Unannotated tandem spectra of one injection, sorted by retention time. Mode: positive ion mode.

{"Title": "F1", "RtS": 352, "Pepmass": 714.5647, "peakList": [[184.074,15],[502.498,1],[542.493,6],[573.488,100],[666.484,7],[703.574,40],[704.584,5]]}

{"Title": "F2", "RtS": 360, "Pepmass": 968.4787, "peakList": [[725.561,4],[775.079,3],[869.322,2],[869.360,5],[869.378,15],[869.407,14],[968.482,100]]}

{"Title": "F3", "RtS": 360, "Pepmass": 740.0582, "peakList": [[184.073,5],[543.520,3],[556.507,17],[599.505,100],[680.499,30],[681.495,8],[725.561,3],[726.557,3],[727.566,4],[728.522,7]]}

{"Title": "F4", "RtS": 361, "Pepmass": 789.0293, "peakList": [[125.001,11],[184.075,90],[476.329,12],[478.341,12],[502.330,24],[599.508,72],[603.539,39],[605.517,51],[729.490,56],[730.599,100]]}

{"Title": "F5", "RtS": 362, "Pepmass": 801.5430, "peakList": [[184.073,100],[502.328,35],[504.353,6],[528.308,24],[599.493,19],[618.518,52],[742.504,41],[742.516,14],[795.467,30]]}

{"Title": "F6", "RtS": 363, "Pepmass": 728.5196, "peakList": [[184.069,7],[523.486,11],[544.502,12],[545.456,6],[545.510,13],[668.494,18],[669.441,19],[669.498,39],[669.538,4],[728.530,100]]}

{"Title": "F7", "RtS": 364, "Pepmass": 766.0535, "peakList": [[184.074,92],[580.515,8],[624.518,100],[668.478,4],[707.522,9],[732.552,14],[766.054,9]]}

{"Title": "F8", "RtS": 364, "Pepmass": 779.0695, "peakList": [[146.980,29],[184.073,100],[573.500,14],[595.462,63],[645.478,7],[719.460,24],[719.503,16],[729.586,16],[732.541,72],[779.080,25]]}

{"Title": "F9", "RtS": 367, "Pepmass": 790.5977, "peakList": [[184.073,28],[404.389,1],[605.559,2],[649.513,9],[649.536,2],[732.559,100],[733.575,2],[756.524,2],[758.565,10],[782.563,6]]}

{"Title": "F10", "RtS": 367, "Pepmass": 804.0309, "peakList": [[184.074,93],[185.072,6],[444.224,5],[621.478,29],[745.481,26],[782.572,100],[783.576,78],[784.573,15],[784.615,4],[804.031,5]]}

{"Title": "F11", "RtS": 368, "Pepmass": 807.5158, "peakList": [[125.000,4],[184.074,100],[185.077,15],[804.988,3]]}

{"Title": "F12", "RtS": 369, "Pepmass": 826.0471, "peakList": [[184.070,6],[478.330,48],[550.333,43],[712.252,22],[809.588,6],[826.039,100]]}

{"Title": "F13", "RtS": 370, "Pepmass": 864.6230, "peakList": [[125.004,1],[184.072,11],[806.568,100],[864.617,20]]}

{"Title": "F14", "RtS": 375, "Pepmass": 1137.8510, "peakList": [[184.074,10],[758.568,100],[759.570,55],[760.536,1],[760.603,1]]}

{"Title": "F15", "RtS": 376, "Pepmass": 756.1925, "peakList": [[86.097,2],[125.002,4],[184.073,100],[185.078,7]]}

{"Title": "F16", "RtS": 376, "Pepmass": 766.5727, "peakList": [[184.073,20],[579.533,3],[580.532,3],[581.535,10],[623.497,1],[624.501,2],[625.511,15],[758.567,48],[766.568,100]]}

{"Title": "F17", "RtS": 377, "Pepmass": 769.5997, "peakList": [[184.073,5],[579.535,15],[580.537,100],[597.487,2],[721.485,3],[752.544,5],[752.572,1],[758.567,20],[759.568,3],[759.592,1]]}

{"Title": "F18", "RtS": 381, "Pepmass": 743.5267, "peakList": [[125.001,4],[184.073,100],[313.276,3],[314.280,2],[316.284,2],[600.507,11],[601.494,6],[601.516,10],[602.517,87],[743.534,42]]}

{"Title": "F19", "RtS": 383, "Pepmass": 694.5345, "peakList": [[184.067,1],[184.083,2],[185.079,2],[407.256,6],[579.535,100],[694.532,22]]}

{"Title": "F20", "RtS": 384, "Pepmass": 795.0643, "peakList": [[184.074,93],[625.526,29],[653.550,29],[759.584,38],[780.556,24],[781.566,29],[784.586,100],[785.573,29],[785.604,24],[795.074,25]]}

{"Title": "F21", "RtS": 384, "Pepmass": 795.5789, "peakList": [[184.074,26],[502.335,5],[579.536,32],[623.505,11],[654.548,15],[747.489,17],[784.578,75],[784.622,9],[785.598,13],[795.571,100]]}

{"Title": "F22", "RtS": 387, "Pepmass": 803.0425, "peakList": [[184.072,100],[185.075,20],[478.336,9],[502.341,14],[528.344,5],[784.569,18],[798.584,24],[803.040,54]]}

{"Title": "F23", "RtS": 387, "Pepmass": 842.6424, "peakList": [[184.072,13],[784.583,100],[842.634,23]]}

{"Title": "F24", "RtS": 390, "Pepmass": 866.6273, "peakList": [[184.072,12],[502.325,2],[528.353,1],[766.577,2],[808.586,100],[866.637,19]]}

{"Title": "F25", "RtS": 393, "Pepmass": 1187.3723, "peakList": [[747.486,15],[753.557,17],[760.568,17],[784.586,100],[785.583,16],[806.554,97],[806.609,17],[807.571,36],[808.577,21],[830.552,18]]}

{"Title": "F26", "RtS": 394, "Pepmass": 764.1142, "peakList": [[124.992,4],[184.075,23],[185.076,9],[186.080,9],[187.083,5],[478.327,5],[579.539,100],[705.469,9],[743.600,5],[756.575,8]]}

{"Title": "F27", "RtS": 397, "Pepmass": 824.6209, "peakList": [[184.074,56],[185.073,6],[186.079,3],[725.531,2],[764.476,11],[766.576,100]]}

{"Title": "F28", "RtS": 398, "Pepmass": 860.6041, "peakList": [[124.999,2],[184.074,12],[760.586,4],[761.588,7],[761.621,1],[772.576,1],[773.589,6],[800.559,1],[860.615,100]]}

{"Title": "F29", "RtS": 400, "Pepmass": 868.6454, "peakList": [[184.072,13],[185.075,1],[768.615,6],[769.606,2],[808.004,2],[809.500,2],[810.599,100],[868.637,20]]}

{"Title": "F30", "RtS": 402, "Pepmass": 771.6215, "peakList": [[184.073,92],[185.076,17],[186.077,9],[504.344,6],[577.513,5],[599.498,13],[723.491,15],[724.493,3],[760.583,100],[761.589,12]]}

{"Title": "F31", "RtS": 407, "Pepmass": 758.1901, "peakList": [[125.000,3],[184.073,100],[185.079,3],[739.605,5],[756.165,3]]}

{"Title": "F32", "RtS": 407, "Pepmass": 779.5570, "peakList": [[184.073,4],[478.323,3],[504.341,13],[513.305,3],[596.543,9],[607.557,14],[638.536,8],[720.522,11],[760.587,4],[779.559,100]]}

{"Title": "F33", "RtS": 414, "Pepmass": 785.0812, "peakList": [[124.998,3],[184.074,100],[185.075,7],[369.350,2],[760.580,4],[761.572,4],[782.567,3],[785.075,5]]}

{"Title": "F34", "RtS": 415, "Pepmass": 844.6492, "peakList": [[184.073,13],[786.601,100],[844.646,25]]}

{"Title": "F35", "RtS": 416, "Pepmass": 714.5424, "peakList": [[185.077,4],[293.287,5],[337.275,46],[376.251,5],[378.271,5],[378.281,9],[460.291,5],[551.494,7],[573.529,22],[714.550,100]]}

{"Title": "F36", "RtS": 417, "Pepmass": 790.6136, "peakList": [[184.073,10],[185.077,4],[186.078,4],[187.079,1],[627.524,1],[649.517,1],[649.538,1],[747.495,2],[790.610,100]]}

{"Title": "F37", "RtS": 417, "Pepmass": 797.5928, "peakList": [[124.999,4],[184.074,100],[185.076,8],[506.362,4],[625.514,8],[749.507,15],[786.598,70],[787.586,3],[787.614,5]]}

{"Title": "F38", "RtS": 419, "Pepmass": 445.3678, "peakList": [[307.296,17],[341.020,13],[445.366,100]]}

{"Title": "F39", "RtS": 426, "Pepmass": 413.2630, "peakList": [[71.075,22],[319.193,100],[323.229,36]]}

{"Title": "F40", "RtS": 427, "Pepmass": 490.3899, "peakList": [[55.061,3],[100.112,30],[490.394,100]]}

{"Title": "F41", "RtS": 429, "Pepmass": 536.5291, "peakList": [[264.268,30],[265.272,33],[266.273,19],[536.532,100]]}

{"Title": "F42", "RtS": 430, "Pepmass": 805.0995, "peakList": [[124.997,4],[184.074,20],[528.332,6],[746.607,100],[746.675,7],[805.099,52]]}

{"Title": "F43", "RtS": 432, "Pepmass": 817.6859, "peakList": [[146.984,3],[184.073,50],[465.347,9],[634.519,13],[634.541,9],[655.616,3],[758.513,86],[759.565,22],[759.599,28],[759.638,100]]}

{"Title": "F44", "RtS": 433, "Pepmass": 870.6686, "peakList": [[184.073,12],[812.614,100],[870.662,32]]}

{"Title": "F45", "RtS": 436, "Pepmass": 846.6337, "peakList": [[184.075,21],[762.595,1],[763.603,1],[786.593,1],[787.579,2],[787.614,1],[788.621,51],[846.636,100]]}

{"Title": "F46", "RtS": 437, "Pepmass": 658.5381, "peakList": [[269.223,17],[337.275,35],[339.281,32],[359.260,30],[623.482,43],[623.502,90],[623.524,52],[641.502,100],[641.517,17],[658.531,75]]}

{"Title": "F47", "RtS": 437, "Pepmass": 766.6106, "peakList": [[184.072,41],[185.076,7],[186.086,7],[319.189,7],[378.273,22],[762.589,21],[766.614,100]]}

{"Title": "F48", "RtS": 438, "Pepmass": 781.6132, "peakList": [[184.076,2],[393.305,5],[598.550,31],[640.555,3],[640.582,12],[722.522,3],[722.540,20],[722.565,21],[781.617,100]]}

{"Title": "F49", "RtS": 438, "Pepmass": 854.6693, "peakList": [[184.073,13],[795.597,3],[796.617,100],[854.668,17]]}

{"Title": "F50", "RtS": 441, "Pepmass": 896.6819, "peakList": [[184.074,10],[797.585,2],[826.592,1],[836.582,2],[838.634,100],[896.671,21]]}

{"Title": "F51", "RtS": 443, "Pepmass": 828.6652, "peakList": [[184.072,32],[645.487,5],[645.502,13],[768.492,23],[769.477,51],[769.502,48],[769.572,11],[770.567,3],[770.609,100],[810.624,9]]}

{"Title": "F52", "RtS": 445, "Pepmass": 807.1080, "peakList": [[125.002,17],[162.945,17],[184.071,90],[605.540,11],[623.486,16],[623.512,12],[747.499,13],[747.618,13],[748.560,35],[807.108,100]]}

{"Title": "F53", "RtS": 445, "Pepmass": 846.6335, "peakList": [[184.073,14],[788.614,100],[788.697,1]]}

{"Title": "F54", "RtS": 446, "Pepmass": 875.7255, "peakList": [[184.072,13],[185.072,1],[788.544,1],[788.616,100],[817.624,5],[817.667,2],[875.732,2]]}

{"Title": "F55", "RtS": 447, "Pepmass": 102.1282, "peakList": [[58.070,1],[60.048,25],[60.085,14],[72.083,1],[74.097,1],[102.130,100]]}

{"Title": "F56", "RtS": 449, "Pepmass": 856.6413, "peakList": [[184.073,11],[796.632,5],[798.636,15],[798.670,2],[856.644,100]]}

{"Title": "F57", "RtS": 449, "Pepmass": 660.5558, "peakList": [[81.093,5],[339.280,5],[363.300,20],[625.519,100],[643.525,53],[660.561,70]]}

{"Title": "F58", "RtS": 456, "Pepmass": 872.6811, "peakList": [[184.073,22],[785.591,4],[812.545,2],[813.680,2],[814.634,100]]}

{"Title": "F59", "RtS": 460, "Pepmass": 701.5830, "peakList": [[59.064,6],[184.070,16],[701.575,100]]}

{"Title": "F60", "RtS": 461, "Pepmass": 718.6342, "peakList": [[55.057,1],[55.065,1],[83.084,4],[100.112,32],[184.074,13],[319.194,8],[320.203,9],[322.224,5],[577.517,1],[718.632,100]]}

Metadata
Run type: pooled QC
Method: positive mode
Dataset: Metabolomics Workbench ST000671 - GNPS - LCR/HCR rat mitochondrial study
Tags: Metabolomics Workbench, ST000671, MS analysis
Repository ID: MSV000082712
